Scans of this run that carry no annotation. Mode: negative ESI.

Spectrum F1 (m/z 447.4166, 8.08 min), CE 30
over 50%: m/z 279.2332
up to 4%: m/z 167.0111, 185.0223

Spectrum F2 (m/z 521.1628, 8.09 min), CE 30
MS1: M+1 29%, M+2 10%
over 50%: m/z 164.9045, 178.8848, 193.9077, 194.9156
15 to 50%: m/z 250.9410, 178.9215, 249.9336, 210.9109, 521.1587, 164.9964, 116.9282, 266.9377, 163.8975, 353.1444, 309.1513
4 to 15%: m/z 204.9354, 206.9149, 236.9255, 177.9151, 248.9220, 179.8920, 148.9108

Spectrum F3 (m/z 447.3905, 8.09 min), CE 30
over 50%: m/z 279.2333
4 to 15%: m/z 167.0111
up to 4%: m/z 110.9848, 185.0224

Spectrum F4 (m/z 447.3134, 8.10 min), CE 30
over 50%: m/z 279.2333
4 to 15%: m/z 167.0114
up to 4%: m/z 185.0220, 110.9848

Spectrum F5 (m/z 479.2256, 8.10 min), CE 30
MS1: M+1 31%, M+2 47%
over 50%: m/z 311.2931, 185.0227, 152.9963, 359.1530, 405.2590
15 to 50%: m/z 171.0083

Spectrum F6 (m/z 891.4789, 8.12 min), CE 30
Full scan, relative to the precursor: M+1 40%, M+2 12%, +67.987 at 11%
over 50%: m/z 447.2529, 891.4783, 421.2356
15 to 50%: m/z 279.2325, 185.0224, 253.2170

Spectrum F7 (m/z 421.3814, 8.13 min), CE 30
over 50%: m/z 185.0218
15 to 50%: m/z 110.9850
4 to 15%: m/z 167.0111, 152.9954, 253.2174

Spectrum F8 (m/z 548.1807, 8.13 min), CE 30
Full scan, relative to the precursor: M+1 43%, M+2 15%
over 50%: m/z 380.2900, 194.9124, 164.9048, 193.9081, 548.1787
15 to 50%: m/z 165.9063, 167.0108, 250.9368, 195.9151, 512.1602, 110.9849, 163.8956, 179.8893, 178.8856, 379.2842, 210.9137, 530.1727, 249.9325, 236.9258, 266.9337, 280.2382, 267.9302

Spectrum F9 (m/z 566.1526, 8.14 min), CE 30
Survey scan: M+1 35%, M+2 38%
over 50%: m/z 193.9082, 530.1765, 177.9136
15 to 50%: m/z 249.9338, 194.9139, 250.9406, 441.1505, 235.9160
4 to 15%: m/z 152.9948, 195.1259

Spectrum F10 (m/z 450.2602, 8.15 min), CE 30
over 50%: m/z 280.2365, 282.2433
15 to 50%: m/z 281.2390, 279.2356
4 to 15%: m/z 281.0454

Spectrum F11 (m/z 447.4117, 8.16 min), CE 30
over 50%: m/z 279.2333
4 to 15%: m/z 167.0114
up to 4%: m/z 110.9849

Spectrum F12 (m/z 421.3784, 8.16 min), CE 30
over 50%: m/z 185.0220
15 to 50%: m/z 110.9849
4 to 15%: m/z 167.0114, 253.2177, 152.9955

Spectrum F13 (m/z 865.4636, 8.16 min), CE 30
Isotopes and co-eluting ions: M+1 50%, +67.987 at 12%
over 50%: m/z 421.2372
15 to 50%: m/z 185.0221, 865.4659, 253.2174
4 to 15%: m/z 421.3779

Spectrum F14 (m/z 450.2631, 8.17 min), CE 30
over 50%: m/z 282.2438, 280.2355
15 to 50%: m/z 281.2411
4 to 15%: m/z 438.1245

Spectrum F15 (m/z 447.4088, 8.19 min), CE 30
over 50%: m/z 279.2332
4 to 15%: m/z 167.0113
up to 4%: m/z 110.9851, 185.0220

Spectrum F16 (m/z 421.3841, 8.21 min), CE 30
over 50%: m/z 185.0220
15 to 50%: m/z 110.9849
4 to 15%: m/z 167.0114, 152.9954, 253.2175

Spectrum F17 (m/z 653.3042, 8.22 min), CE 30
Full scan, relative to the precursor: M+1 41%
over 50%: m/z 653.3030
4 to 15%: m/z 447.1416

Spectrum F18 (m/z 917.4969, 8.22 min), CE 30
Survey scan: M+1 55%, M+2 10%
over 50%: m/z 447.2523
15 to 50%: m/z 917.4955, 279.2333
4 to 15%: m/z 447.8190, 279.8325

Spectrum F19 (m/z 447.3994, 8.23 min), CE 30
over 50%: m/z 279.2332
4 to 15%: m/z 167.0112
up to 4%: m/z 110.9846, 279.3499

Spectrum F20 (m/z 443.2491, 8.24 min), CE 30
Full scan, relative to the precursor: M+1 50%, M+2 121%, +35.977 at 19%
over 50%: m/z 359.1538
15 to 50%: m/z 427.2184
4 to 15%: m/z 359.6831, 358.6977

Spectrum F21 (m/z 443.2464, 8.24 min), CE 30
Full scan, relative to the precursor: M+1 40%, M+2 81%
over 50%: m/z 359.1537
15 to 50%: m/z 427.2168

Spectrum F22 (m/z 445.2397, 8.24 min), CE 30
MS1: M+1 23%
over 50%: m/z 277.2182
15 to 50%: m/z 429.2222, 361.1476, 167.0113

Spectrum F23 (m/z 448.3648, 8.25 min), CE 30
over 50%: m/z 280.2365
15 to 50%: m/z 279.2334
4 to 15%: m/z 167.0113
up to 4%: m/z 280.3331, 110.9851, 185.0225

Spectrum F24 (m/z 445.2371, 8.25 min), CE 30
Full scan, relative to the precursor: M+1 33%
over 50%: m/z 277.2176

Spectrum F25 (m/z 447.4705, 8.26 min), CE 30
over 50%: m/z 279.2332
4 to 15%: m/z 167.0114
up to 4%: m/z 110.9850

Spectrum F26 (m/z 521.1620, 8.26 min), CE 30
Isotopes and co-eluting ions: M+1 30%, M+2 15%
over 50%: m/z 164.9053, 193.9079, 194.9156, 250.9406
15 to 50%: m/z 100.9323, 521.1634, 266.9358, 249.9342, 206.9143
4 to 15%: m/z 248.9288, 347.9693

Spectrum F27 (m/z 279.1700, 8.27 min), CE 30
over 50%: m/z 236.7874

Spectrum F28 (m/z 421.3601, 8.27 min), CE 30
over 50%: m/z 185.0220
15 to 50%: m/z 110.9849, 167.0113
4 to 15%: m/z 253.2171, 152.9955

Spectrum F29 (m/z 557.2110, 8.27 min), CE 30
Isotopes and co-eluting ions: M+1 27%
over 50%: m/z 185.0225, 253.2169
15 to 50%: m/z 421.2340
4 to 15%: m/z 292.3992

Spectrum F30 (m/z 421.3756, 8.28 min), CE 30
over 50%: m/z 185.0222
15 to 50%: m/z 110.9849, 167.0112
4 to 15%: m/z 152.9957, 253.2172

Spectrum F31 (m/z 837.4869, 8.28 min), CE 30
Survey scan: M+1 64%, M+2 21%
over 50%: m/z 837.4856
up to 4%: m/z 225.0076

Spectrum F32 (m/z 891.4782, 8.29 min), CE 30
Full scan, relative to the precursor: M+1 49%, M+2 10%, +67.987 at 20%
over 50%: m/z 447.2522, 421.2369, 891.4805
15 to 50%: m/z 279.2319, 185.0230

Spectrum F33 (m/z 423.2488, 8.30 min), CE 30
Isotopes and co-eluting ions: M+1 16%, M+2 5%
over 50%: m/z 255.2330
4 to 15%: m/z 185.0225, 110.9854
up to 4%: m/z 187.0263, 186.0258

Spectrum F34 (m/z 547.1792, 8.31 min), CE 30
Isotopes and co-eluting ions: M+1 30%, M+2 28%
over 50%: m/z 379.2847, 164.9049
15 to 50%: m/z 193.9064, 421.2361, 194.9149, 185.0201
4 to 15%: m/z 110.9882

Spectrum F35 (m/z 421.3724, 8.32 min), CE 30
over 50%: m/z 185.0220
15 to 50%: m/z 110.9848, 167.0107
4 to 15%: m/z 152.9951, 253.2177

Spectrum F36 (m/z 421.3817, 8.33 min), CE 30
over 50%: m/z 185.0220
15 to 50%: m/z 110.9848, 167.0106
4 to 15%: m/z 253.2171, 152.9952

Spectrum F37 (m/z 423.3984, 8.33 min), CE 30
over 50%: m/z 255.2331

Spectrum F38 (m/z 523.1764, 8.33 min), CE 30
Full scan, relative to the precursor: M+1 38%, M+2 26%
over 50%: m/z 164.9037, 178.8851, 193.9095, 194.9175, 523.1766
15 to 50%: m/z 178.9197

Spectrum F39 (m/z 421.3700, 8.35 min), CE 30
over 50%: m/z 185.0219
15 to 50%: m/z 110.9850, 167.0112
4 to 15%: m/z 152.9951, 253.2167

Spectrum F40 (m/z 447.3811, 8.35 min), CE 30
over 50%: m/z 279.2331
4 to 15%: m/z 167.0112
up to 4%: m/z 279.3319, 110.9849, 279.3442, 185.0224

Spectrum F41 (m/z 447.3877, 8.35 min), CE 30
over 50%: m/z 279.2333
4 to 15%: m/z 167.0111, 279.3381
up to 4%: m/z 110.9850

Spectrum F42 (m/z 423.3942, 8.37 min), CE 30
over 50%: m/z 255.2332

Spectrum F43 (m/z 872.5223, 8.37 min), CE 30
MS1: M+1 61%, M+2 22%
over 50%: m/z 130.9437
15 to 50%: m/z 100.9328, 424.2566, 255.2318, 448.2559
4 to 15%: m/z 423.2526, 447.2524, 256.2353

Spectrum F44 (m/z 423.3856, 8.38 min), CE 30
over 50%: m/z 255.2331

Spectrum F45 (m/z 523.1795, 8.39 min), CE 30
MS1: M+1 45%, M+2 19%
over 50%: m/z 164.9060, 178.8841, 193.9075, 523.1799, 194.9167, 210.9096
15 to 50%: m/z 266.9384, 255.2316, 164.9939, 267.9455, 257.2379, 421.1471

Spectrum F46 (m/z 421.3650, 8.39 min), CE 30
over 50%: m/z 185.0219
15 to 50%: m/z 110.9848, 167.0114
4 to 15%: m/z 152.9958, 253.2165
up to 4%: m/z 185.1134

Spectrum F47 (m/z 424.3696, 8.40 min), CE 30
over 50%: m/z 256.2366
15 to 50%: m/z 255.2331

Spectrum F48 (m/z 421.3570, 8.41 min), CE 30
over 50%: m/z 185.0216
15 to 50%: m/z 110.9851
4 to 15%: m/z 167.0114, 152.9955, 253.2169
up to 4%: m/z 185.0893

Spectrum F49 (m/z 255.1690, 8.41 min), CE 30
over 50%: m/z 226.5803

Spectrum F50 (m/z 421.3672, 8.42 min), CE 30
over 50%: m/z 185.0225
15 to 50%: m/z 110.9848
4 to 15%: m/z 167.0116, 253.2179, 152.9956
up to 4%: m/z 186.1458, 186.0428

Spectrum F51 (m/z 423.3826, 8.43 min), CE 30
over 50%: m/z 255.2332

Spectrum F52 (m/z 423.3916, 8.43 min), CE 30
over 50%: m/z 255.2331

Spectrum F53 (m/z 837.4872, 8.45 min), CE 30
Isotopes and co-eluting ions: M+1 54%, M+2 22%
over 50%: m/z 837.4855
up to 4%: m/z 621.8481

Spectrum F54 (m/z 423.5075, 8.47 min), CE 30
over 50%: m/z 255.2331

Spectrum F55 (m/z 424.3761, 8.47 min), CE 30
over 50%: m/z 256.2366
15 to 50%: m/z 255.2329

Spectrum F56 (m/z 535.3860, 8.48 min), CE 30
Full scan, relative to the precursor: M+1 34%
over 50%: m/z 255.2362

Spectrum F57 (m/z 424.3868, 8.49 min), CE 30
over 50%: m/z 256.2366
15 to 50%: m/z 255.2328

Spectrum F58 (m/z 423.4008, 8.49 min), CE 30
over 50%: m/z 255.2332

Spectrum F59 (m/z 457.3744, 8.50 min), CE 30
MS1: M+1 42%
over 50%: m/z 385.3153
15 to 50%: m/z 457.3747
4 to 15%: m/z 313.2584, 367.3087

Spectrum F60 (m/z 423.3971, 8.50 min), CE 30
over 50%: m/z 255.2332

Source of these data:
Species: Ipomoea batatas
Instrument: Shimadzu LCMS-9030
Method: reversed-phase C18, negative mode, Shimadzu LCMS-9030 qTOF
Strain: Bellevue
Extract: 80% methanol
Material: leaves
Run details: sample source: leaves Biological Replication
Title: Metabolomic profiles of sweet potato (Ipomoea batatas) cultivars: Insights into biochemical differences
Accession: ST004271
